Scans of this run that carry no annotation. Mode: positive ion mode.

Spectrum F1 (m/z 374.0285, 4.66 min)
mz,intensity
109.064,42
111.012,58
121.066,42
130.064,56
165.062,100
165.094,46
166.057,45
177.133,34
183.092,50
213.088,38
224.169,21
224.745,12
250.982,44
252.103,49
253.895,36
314.868,34
315.238,47
331.225,38
333.136,35
372.351,25

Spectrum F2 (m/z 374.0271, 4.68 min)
mz,intensity
128.047,47
157.903,46
163.978,25
165.052,100
165.073,13
165.091,98
169.208,5
180.799,49
205.900,33
209.085,41
228.027,23
247.939,33
284.153,36
294.765,5
328.893,48
358.258,32

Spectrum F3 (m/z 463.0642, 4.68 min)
mz,intensity
101.072,53
134.059,38
143.026,45
145.959,47
146.060,100
148.075,42
150.090,48
161.083,39
173.089,55
175.107,49
189.103,98
190.104,48
191.120,54
204.108,42
225.103,51
228.111,48
270.152,55
336.885,44
355.198,53
356.152,48
421.220,66
443.296,46

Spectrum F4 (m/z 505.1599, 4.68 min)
mz,intensity
107.059,70
120.083,61
121.064,62
122.071,61
132.070,53
144.080,74
159.096,68
187.084,65
214.091,57
231.944,69
250.182,58
277.046,73
280.105,54
291.161,54
300.127,59
334.944,57
337.034,58
363.092,54
409.818,57
415.239,57
430.859,70
503.316,100

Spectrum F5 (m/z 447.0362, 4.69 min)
mz,intensity
107.964,67
109.070,100
121.064,67
149.021,87
169.177,67
192.020,62
192.095,15
197.089,72
228.884,68
250.169,33
252.868,70
255.938,42
290.153,67
295.196,55
295.237,17
318.942,65
342.213,45
343.215,62
344.012,20
362.001,55
393.221,43
429.179,40

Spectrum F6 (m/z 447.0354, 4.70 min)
mz,intensity
158.968,91
219.052,87
237.021,73
281.075,62
312.868,73
326.000,91
358.156,89
363.153,100
381.143,22
431.483,60
445.242,56

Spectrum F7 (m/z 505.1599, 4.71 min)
mz,intensity
121.065,66
132.078,26
154.073,27
156.949,23
157.087,29
168.073,25
169.097,33
182.097,35
185.065,34
191.819,38
248.099,27
269.110,26
287.160,23
299.158,25
365.166,28
367.158,23
385.187,24
397.963,27
428.198,27
443.229,24
503.315,100
503.355,32

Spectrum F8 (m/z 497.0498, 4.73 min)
mz,intensity
105.071,14
121.066,100
122.064,17
130.068,57
132.081,47
142.056,15
146.064,26
158.096,14
184.068,15
187.094,15
250.118,15
250.176,22
268.196,16
284.100,16
291.936,20
318.110,13
333.165,19
338.131,21
344.182,16
404.200,16
410.257,15
452.228,23

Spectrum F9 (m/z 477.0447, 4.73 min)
mz,intensity
120.044,39
159.116,35
197.075,41
203.909,31
216.084,49
224.927,30
237.110,37
243.071,58
249.123,73
250.009,46
250.179,100
251.182,53
252.141,55
306.069,29
313.097,42
333.841,43
353.190,29
373.043,34
376.765,41
390.160,34
437.219,51
474.360,37

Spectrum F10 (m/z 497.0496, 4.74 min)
mz,intensity
102.055,11
121.065,100
121.088,13
122.067,11
123.067,22
128.049,12
130.063,15
132.079,50
134.892,12
144.044,14
145.087,11
146.067,13
155.065,11
158.098,11
170.096,11
198.080,14
201.066,14
250.124,15
257.130,10
268.180,21
326.885,11
372.163,12

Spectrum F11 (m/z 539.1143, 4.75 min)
mz,intensity
121.066,100
122.069,31
123.070,24
127.022,23
130.065,47
132.080,66
133.084,24
165.089,26
187.084,26
215.152,28
236.100,28
243.140,30
250.125,32
252.134,24
261.891,27
306.188,38
338.889,24
363.206,25
364.208,24
375.221,26
418.978,24
438.836,30

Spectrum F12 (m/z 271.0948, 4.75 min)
mz,intensity
99.919,81
102.849,56
117.058,65
121.062,63
130.068,81
133.975,26
173.127,98
175.059,50
187.088,100
198.938,78

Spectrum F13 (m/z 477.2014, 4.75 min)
mz,intensity
117.006,10
159.913,11
221.084,18
231.061,10
243.068,8
246.881,12
249.141,11
250.179,100
251.180,12
269.188,8
273.029,12
321.217,10
332.163,15
333.023,11
342.128,14
343.990,10
372.144,12
397.042,6
422.190,12
425.078,11
475.307,15
477.206,8

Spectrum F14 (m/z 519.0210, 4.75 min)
mz,intensity
121.062,49
132.086,100
187.072,50
188.958,32
200.854,38
201.082,40
212.887,31
246.919,41
250.165,33
259.144,44
283.965,50
292.150,38
293.137,35
301.079,37
334.918,34
360.136,32
376.947,30
391.049,56
403.784,32
443.149,35
451.483,41
516.448,29

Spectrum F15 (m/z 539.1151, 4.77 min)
mz,intensity
120.926,14
121.065,100
122.069,16
130.025,14
130.067,33
131.035,17
132.080,61
144.077,16
159.092,26
160.087,26
186.127,40
215.073,23
215.151,20
250.120,21
264.147,14
306.184,14
307.140,33
329.152,14
363.199,14
375.222,22
485.097,14
537.385,20

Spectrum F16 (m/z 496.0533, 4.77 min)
mz,intensity
102.015,23
121.066,89
122.076,22
131.066,19
132.081,100
133.080,34
144.084,20
156.083,17
187.085,22
201.074,18
201.106,18
229.869,18
252.182,21
268.186,21
280.015,18
319.984,21
342.088,24
360.178,19
370.169,21
383.244,27
404.933,25
493.188,23

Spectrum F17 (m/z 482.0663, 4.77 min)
mz,intensity
121.067,100
122.075,76
127.889,35
130.066,41
132.086,66
144.087,42
145.085,36
159.086,34
171.093,40
187.087,44
218.923,39
231.060,34
233.110,35
251.187,34
268.121,35
314.108,39
315.114,33
326.124,34
384.110,37
390.132,32
457.180,32
480.187,82

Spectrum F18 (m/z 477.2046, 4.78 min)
mz,intensity
119.895,11
121.068,18
139.001,11
182.201,12
200.871,13
215.809,11
250.176,100
251.039,11
251.179,19
252.782,4
301.175,11
307.128,10
316.154,9
337.027,13
362.986,12
377.225,9
395.224,10
415.920,15
421.855,11
430.132,8
463.153,11
473.035,7

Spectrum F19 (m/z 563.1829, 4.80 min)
mz,intensity
121.066,41
145.070,55
170.970,69
176.061,52
187.091,49
226.119,71
248.068,72
294.936,49
330.015,45
331.181,46
332.003,100
332.061,40
337.085,58
351.181,42
391.903,52
393.832,40
455.964,46
484.142,47
493.276,47
514.212,45
528.256,48
560.795,40

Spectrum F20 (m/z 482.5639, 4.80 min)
mz,intensity
112.907,29
121.067,100
122.066,32
134.089,31
162.940,41
208.947,32
250.182,27
257.158,26
260.858,26
284.029,33
299.115,31
309.151,32
316.147,25
317.156,26
330.160,29
353.156,25
361.157,29
408.807,34
412.174,30
416.334,32
422.112,34
480.157,31

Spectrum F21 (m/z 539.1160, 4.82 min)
mz,intensity
117.057,10
121.065,100
122.073,11
130.065,44
131.984,10
132.081,82
161.020,11
169.076,14
186.132,11
187.088,18
197.078,22
202.120,11
250.123,44
251.129,15
263.137,14
318.163,13
322.149,17
356.120,10
375.148,15
436.207,11
464.206,14
537.410,13

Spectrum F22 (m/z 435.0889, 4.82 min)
mz,intensity
135.047,40
176.916,38
187.104,30
189.944,49
197.154,32
249.118,100
249.160,31
250.173,34
267.135,33
277.165,42
278.151,40
280.145,9
300.858,30
324.930,31
350.868,37
351.181,29
433.308,31

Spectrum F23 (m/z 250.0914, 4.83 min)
mz,intensity
115.960,13
128.052,36
137.095,13
139.880,16
140.047,14
163.896,15
165.073,16
165.096,16
166.079,15
169.063,14
177.068,13
188.162,13
190.069,16
191.073,100
192.081,77
193.085,13
194.101,18
204.083,13
220.070,21
222.081,14
222.099,29
248.072,22

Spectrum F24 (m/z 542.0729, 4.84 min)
mz,intensity
121.065,100
122.068,11
130.066,12
132.081,36
133.085,11
159.090,12
169.072,6
187.087,14
197.071,11
236.103,7
250.123,29
251.131,11
262.118,9
305.128,7
306.104,6
363.147,6
375.148,6
376.155,5
389.167,8
425.193,5
436.198,8
442.216,5

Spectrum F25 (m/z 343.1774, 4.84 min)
mz,intensity
95.087,3
107.979,8
110.110,13
140.946,8
165.173,11
167.084,13
172.039,11
217.118,9
229.264,11
235.220,9
236.914,10
240.232,100
241.071,3
241.238,32
258.088,9
262.994,5
300.975,9
323.232,11
338.091,12

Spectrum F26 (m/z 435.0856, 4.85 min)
mz,intensity
109.095,30
174.055,24
213.029,20
218.755,21
234.144,18
249.122,39
250.130,26
251.181,26
268.747,24
268.956,12
269.714,16
270.922,8
278.155,100
280.138,6
281.159,9
295.203,20
310.153,22
377.225,6
417.224,20

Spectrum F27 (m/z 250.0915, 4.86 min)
mz,intensity
104.987,14
109.034,22
110.072,14
119.088,15
128.050,30
134.890,15
145.063,16
146.031,16
146.098,16
152.059,32
165.066,35
167.079,15
190.066,25
191.072,91
192.056,17
192.081,100
193.084,31
194.908,17
220.074,18
221.078,14
222.091,27
229.086,15

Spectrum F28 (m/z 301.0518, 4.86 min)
mz,intensity
121.063,100
122.074,20
138.008,10
148.075,22
182.062,23
212.919,23
231.987,13
233.192,13
233.934,12
235.113,20
235.733,5
239.122,19
240.231,19
242.240,33
269.221,22

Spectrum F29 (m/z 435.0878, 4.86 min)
mz,intensity
134.066,38
159.926,5
164.067,35
176.847,10
233.919,28
249.118,100
250.116,32
250.176,35
251.077,44
273.012,35
278.148,38
286.793,39
306.135,32
324.127,44
335.961,42
338.871,44
373.092,49
378.002,5
394.812,29
432.099,13

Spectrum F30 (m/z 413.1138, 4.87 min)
mz,intensity
121.072,36
139.085,12
140.080,34
156.076,22
157.102,27
158.099,34
169.091,28
170.096,55
171.085,24
185.101,22
189.870,28
213.104,100
219.005,18
233.189,32
237.954,28
267.066,36
284.170,25
307.170,30
312.294,24
314.228,17
378.920,25
393.276,18

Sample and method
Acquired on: maXis
Method: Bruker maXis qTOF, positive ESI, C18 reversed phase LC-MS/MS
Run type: standard
Material: natural product library compound MLS001049027
Study: NIH Natural Products Library
